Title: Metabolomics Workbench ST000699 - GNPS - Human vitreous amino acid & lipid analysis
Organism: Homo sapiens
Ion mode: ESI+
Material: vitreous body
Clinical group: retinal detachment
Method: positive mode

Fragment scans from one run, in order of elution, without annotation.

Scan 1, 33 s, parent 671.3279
mass:
119.0832,120.0952,135.0809,285.1581,388.1838,409.1681,415.2201,416.2131,416.2350,425.1396,432.2319,432.2565,433.2393,437.1951,439.2003,453.1609,453.1801,454.1693,611.1572,671.3295
Height:
10,4,6,100,8,40,63,95,3,55,19,14,60,55,11,25,25,9,13,32

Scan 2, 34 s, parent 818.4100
mass:
119.0860,135.0808,281.1380,387.1798,404.2064,415.2118,432.2379,818.4102
Height:
11,3,6,27,14,100,47,18

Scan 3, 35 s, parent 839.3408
mass:
425.1356,453.1671,839.3411
Height:
27,100,13

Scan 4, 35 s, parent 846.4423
mass:
119.0862,135.0809,281.1391,295.1177,397.2013,415.2109,432.2373,846.4410
Height:
13,5,11,3,3,100,41,15

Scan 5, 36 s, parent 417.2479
mass:
91.0545,118.0726,119.0861,120.0898,121.0918,135.0820,136.0843,282.1457
Height:
3,2,100,63,19,6,4,2

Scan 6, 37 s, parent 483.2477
mass:
69.0470,119.0857,135.0774,281.1401,310.1264,415.2133,423.2193,431.1946,483.2479
Height:
48,19,5,4,1,31,8,2,100

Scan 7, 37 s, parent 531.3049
mass:
58.0684,58.0813,89.0660,100.0904,116.1447,116.1532,117.1045,117.1466,127.1148,133.0827,471.1256,513.2067,514.3679
Height:
7,7,5,3,29,16,100,16,10,7,19,7,7

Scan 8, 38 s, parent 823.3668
mass:
409.1620,437.1932,823.3677
Height:
17,100,22

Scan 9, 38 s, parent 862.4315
mass:
119.0851,133.0632,135.0818,279.1245,281.1407,297.1340,413.1996,415.2109,431.2060,432.2366,448.2351,862.4404
Height:
11,3,5,3,6,13,4,100,20,50,18,20

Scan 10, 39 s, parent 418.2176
mass:
91.0558,107.0839,118.0725,119.0857,120.0889,121.0933,122.0949,133.0646,134.0652,135.0802,136.0836,137.0911,187.1093,229.1807,231.0971,256.9653,257.1720,284.1418,383.3205,401.2047,418.2174
Height:
2,2,2,71,64,18,4,3,2,9,3,7,2,3,2,3,2,2,7,8,100

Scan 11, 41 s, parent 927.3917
mass:
453.1537,513.1796,867.3554,927.3804
Height:
3,100,16,50

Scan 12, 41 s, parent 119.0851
mass:
50.0218,51.0264,59.0510,59.0580,60.0483,60.0589,65.0405,65.0635,77.0403,78.0485,79.0583,91.0562,93.0702,102.0467,103.0561,104.0628,104.0712,115.0567,116.0647,117.0715,119.0880
Height:
3,6,3,3,6,1,15,1,25,8,6,46,1,1,15,7,3,4,3,12,100

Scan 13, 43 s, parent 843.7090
mass:
119.0882,415.2064,428.2813,429.1258,429.2589,429.3042,437.1999,453.1589,454.1697,457.1734,473.2610,473.2809
Height:
53,88,45,22,79,22,34,100,35,35,12,24

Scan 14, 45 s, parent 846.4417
mass:
119.0859,135.0805,281.1381,397.2003,415.2100,432.2368,846.4395
Height:
11,3,9,2,100,31,10

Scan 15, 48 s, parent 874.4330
mass:
119.0860,135.0811,281.1396,295.1142,309.1301,415.2130,421.2214,425.2286,429.2171,432.2353,443.2068,446.2609,459.1755,459.2060,459.2519,459.2890,460.1743,460.2344,460.2681,874.4423
Height:
11,3,7,3,4,63,2,2,3,9,100,3,13,4,3,3,5,49,88,24

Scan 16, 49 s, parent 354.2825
mass:
57.0716,59.0518,87.0450,101.0966,103.0771,119.0689,163.1347,175.1333,271.9432,319.2406,337.2579
Height:
3,15,8,3,100,4,8,55,3,3,5

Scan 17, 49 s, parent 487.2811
mass:
59.0630,73.0787,119.0867,487.2819
Height:
24,2,1,100

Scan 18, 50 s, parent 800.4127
mass:
119.0856,135.0809,281.1391,313.1190,369.1833,386.2078,415.2108,432.2375,800.4112
Height:
11,3,7,13,64,31,100,27,17

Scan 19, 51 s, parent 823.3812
mass:
407.1823,408.1838,409.1732,437.1913,438.1921,439.1980,455.2589,823.3793
Height:
4,6,29,100,8,7,3,42

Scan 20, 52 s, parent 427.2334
mass:
59.0638,137.1201,239.1530,262.9799,267.1490,284.1805,291.0780,344.9853,409.2202,409.2350,409.2526,410.3208,427.2348
Height:
36,1,2,2,2,1,1,2,2,4,1,4,100

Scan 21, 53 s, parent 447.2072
mass:
105.0713,119.0868,120.0896,129.0563,133.1037,134.0762,134.1064,135.0797,136.0843,143.0916,147.0704,147.1163,149.0988,150.1059,165.0307,280.9583,281.1334,296.1604,297.1237,335.0747,353.1888,365.1347,387.1988,391.1445,416.2179,429.2336,430.2282,447.2073
Height:
2,22,12,5,6,2,3,7,3,3,2,2,6,5,16,2,2,7,8,4,23,39,2,6,16,2,56,100

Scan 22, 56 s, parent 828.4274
mass:
119.0863,263.1291,281.1383,397.2014,414.2263,415.2126,432.2341,438.1985,828.4274
Height:
19,16,2,94,100,34,19,3,13

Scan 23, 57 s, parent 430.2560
mass:
59.0631,88.1134,115.0773,119.0833,129.0545,133.0644,135.0913,151.0771,199.1306,251.1163,251.1279,263.1275,279.1219,395.1855,413.1924,430.2568
Height:
2,100,4,5,5,30,3,3,3,2,6,2,25,3,45,62

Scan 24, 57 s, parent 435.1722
mass:
119.0850,120.0895,134.0688,135.0770,136.0798,137.0867,155.0701,216.9457,256.9609,301.0929,374.9366,392.9422,418.2166,418.2432,435.1694
Height:
12,5,1,4,1,3,1,1,2,2,9,4,19,5,100

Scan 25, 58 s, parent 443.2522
mass:
59.0629,101.1274,119.0872,135.0798,147.1238,236.9324,301.0611,339.0083,357.0151,374.9348,382.9986,441.6808,443.2565
Height:
59,1,7,3,3,4,2,4,12,1,1,1,100

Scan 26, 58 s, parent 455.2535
mass:
58.8957,58.9108,59.0626,119.0852,120.0915,133.0717,135.0806,318.2040,336.1786,355.2080,438.2374,438.2646,455.2547
Height:
1,1,32,3,3,1,1,1,1,1,2,1,100

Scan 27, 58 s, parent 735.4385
mass:
321.2432,365.1325,366.1382,367.1421,421.2156,437.1909,529.4526,569.1328,718.5394,735.4388
Height:
3,26,4,6,3,100,3,11,4,17

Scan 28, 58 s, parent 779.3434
mass:
363.9822,365.1335,437.1935,779.3382
Height:
3,84,100,40

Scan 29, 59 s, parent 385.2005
mass:
105.0676,119.0809,133.0644,235.1303,251.1268,280.9813,324.9500,324.9751,367.1931,385.2001
Height:
3,2,100,4,34,4,3,3,4,14

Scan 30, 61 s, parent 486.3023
mass:
59.0623,59.0684,88.1128,89.1173,102.1291,119.0841,133.0703,135.0784,137.1138,145.1024,148.8435,173.1340,203.0903,275.2003,337.1627,399.2200,445.2362,469.2582,469.3206,486.2952
Height:
2,2,62,3,6,4,1,6,1,2,1,7,2,4,1,2,3,24,3,100

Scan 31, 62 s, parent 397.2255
mass:
59.0645,69.0422,83.0511,85.0328,91.0545,95.0516,107.0870,111.0439,117.0623,119.0857,129.0573,131.0851,133.0632,135.0803,159.1199,199.1195,256.9636,263.1299,263.1578,274.9739,311.9466,337.2077,355.2214
Height:
4,3,2,3,3,3,3,6,5,100,3,2,5,11,3,13,12,57,3,4,4,18,2

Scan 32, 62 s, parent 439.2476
mass:
85.0316,88.1114,111.0448,119.0852,133.0646,133.0908,177.0857,199.1136,211.1117,214.9530,256.9623,261.1131,263.1285,274.9696,305.1805,316.9251,334.9828,337.1989,378.9354,379.0124,394.8988,394.9325,412.9349,421.0072,421.2259,422.3535,439.2463
Height:
2,5,2,100,24,3,2,3,2,10,11,40,2,3,5,3,2,3,2,4,3,4,3,3,4,3,71

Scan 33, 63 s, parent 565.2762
mass:
59.0608,123.0949,378.9657,380.8762,394.0957,504.9533,505.2102,521.1832,548.2294,548.2740
Height:
22,38,100,33,51,58,19,20,60,100

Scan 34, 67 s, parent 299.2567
mass:
67.0638,69.0711,95.0832,95.0925,96.9512,96.9595,109.1017,111.1143,130.9380,133.1039,141.1249,147.1180,149.1314,151.1434,153.0162,166.1662,180.9826,181.1580,187.0014,199.0674,221.1839,243.0652,245.2280,245.2465,256.9750,257.9828,281.2486,299.2538
Height:
11,11,15,7,9,7,5,5,56,13,11,12,8,11,6,6,26,9,85,14,3,44,16,4,26,33,96,100

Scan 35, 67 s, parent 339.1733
mass:
57.0720,59.0637,98.9758,116.9868,129.0723,147.0742,147.1148,158.9979,177.0039,180.9819,219.0161,219.0325,227.0469,256.9655,260.9554,274.9771,279.0418,283.1071,339.1723
Height:
3,7,25,4,26,3,4,52,3,11,34,5,56,61,7,11,11,100,67

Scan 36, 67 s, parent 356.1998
mass:
57.0715,127.0557,128.0622,129.0689,145.1024,147.0824,171.1172,189.1275,209.0354,227.0458,253.1410,256.9574,283.1099,339.1729,356.2032
Height:
2,2,12,16,3,5,3,2,3,68,3,4,99,100,7

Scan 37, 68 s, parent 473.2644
mass:
59.0636,119.0861,199.1056,263.1255,278.9436,301.1380,370.9077,391.1674,397.2022,412.8948,413.2386,413.2764,473.2643
Height:
25,2,1,2,1,1,1,3,13,3,1,2,100

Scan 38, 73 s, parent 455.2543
mass:
59.0627,119.0833,287.0061,350.8815,390.9653,395.2354,455.2568
Height:
99,9,4,4,4,4,100

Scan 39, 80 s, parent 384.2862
mass:
88.1125,89.0578,123.1184,133.0652,134.0671,191.1364,191.1774,232.1000,249.1119,250.1098,254.9537,255.1232,280.9249,288.9322,323.9909,342.9629,349.3025,367.1773,367.3145
Height:
100,3,4,12,11,2,3,3,3,5,3,2,5,7,2,8,3,6,9

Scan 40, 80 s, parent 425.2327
mass:
59.0619,88.1147,99.0458,105.0694,129.0642,130.9276,133.0644,135.0821,141.0896,151.0783,159.1146,169.1008,214.9514,233.1119,239.1467,249.1096,260.9599,271.9403,291.1596,291.1740,319.1677,320.9390,343.2267,362.9262,364.9766,425.2309
Height:
3,6,13,6,6,6,100,7,14,5,8,3,7,14,3,7,6,8,50,9,4,7,8,2,10,56

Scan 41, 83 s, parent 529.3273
mass:
59.0619,59.0849,469.1613,470.1732,529.3295
Height:
12,2,15,1,100

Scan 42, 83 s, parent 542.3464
mass:
73.0646,88.1153,89.0607,89.0649,111.0799,133.0845,155.1867,177.1120,221.1323,243.2259,371.2310,399.1729,413.2069,501.1642,525.3937
Height:
4,23,11,2,7,35,10,21,5,2,100,12,16,5,84

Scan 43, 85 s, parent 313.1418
mass:
65.0386,91.0554,149.0250,205.0836,271.9359
Height:
7,77,100,24,11

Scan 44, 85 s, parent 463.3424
mass:
89.0605,124.0794,133.0813,177.1109,362.2201,370.7365,446.1225
Height:
17,4,13,10,100,66,34

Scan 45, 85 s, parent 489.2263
mass:
57.0756,59.0633,105.0693,119.0494,119.0837,120.0898,127.1085,249.1124,327.2526,328.2593,341.1384,383.1378,383.1585,416.2145,429.1396,472.2854,489.2265
Height:
3,41,5,7,7,7,7,3,27,35,8,3,4,12,9,26,100

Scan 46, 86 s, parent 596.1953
mass:
117.0115,321.0158,359.0782,415.1500,467.0298,467.0459,493.1020,514.1871,523.1041,549.1470,579.1669,596.2006
Height:
7,3,7,11,4,3,11,4,54,10,100,39

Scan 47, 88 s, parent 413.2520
mass:
59.0633,119.0842,133.0642,135.0746,135.0861,171.0065,193.0620,252.1851,262.9320,265.0526,266.0495,266.0685,266.8761,301.1390,353.1584,371.1704,378.3019
Height:
100,8,14,3,3,13,5,4,8,27,17,16,4,31,16,9,9

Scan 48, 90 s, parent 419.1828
mass:
133.0877,149.0218,167.0322,282.1438,293.1305,298.9536,314.8542,326.7076,338.9607,384.3299,419.1806
Height:
3,4,1,4,5,3,4,11,3,9,100

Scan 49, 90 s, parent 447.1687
mass:
83.0521,147.1140,158.9934,165.0318,195.0389,223.0520,259.0167,267.1650,271.2075,279.1156,285.1747,303.1869,327.1843,335.1647,345.1958,387.2050,391.1032,447.1710
Height:
4,2,3,2,1,6,10,68,7,3,25,4,33,5,13,5,8,100

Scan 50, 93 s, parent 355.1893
mass:
57.0788,59.0645,119.0858,127.1321,155.1433,159.1188,199.0712,273.1733,294.9890,355.1928
Height:
22,100,11,11,31,37,62,73,67,18

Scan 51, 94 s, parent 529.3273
mass:
59.0615,59.0693,409.1828,415.2289,422.8502,473.1446,529.3322
Height:
23,4,11,5,5,5,100
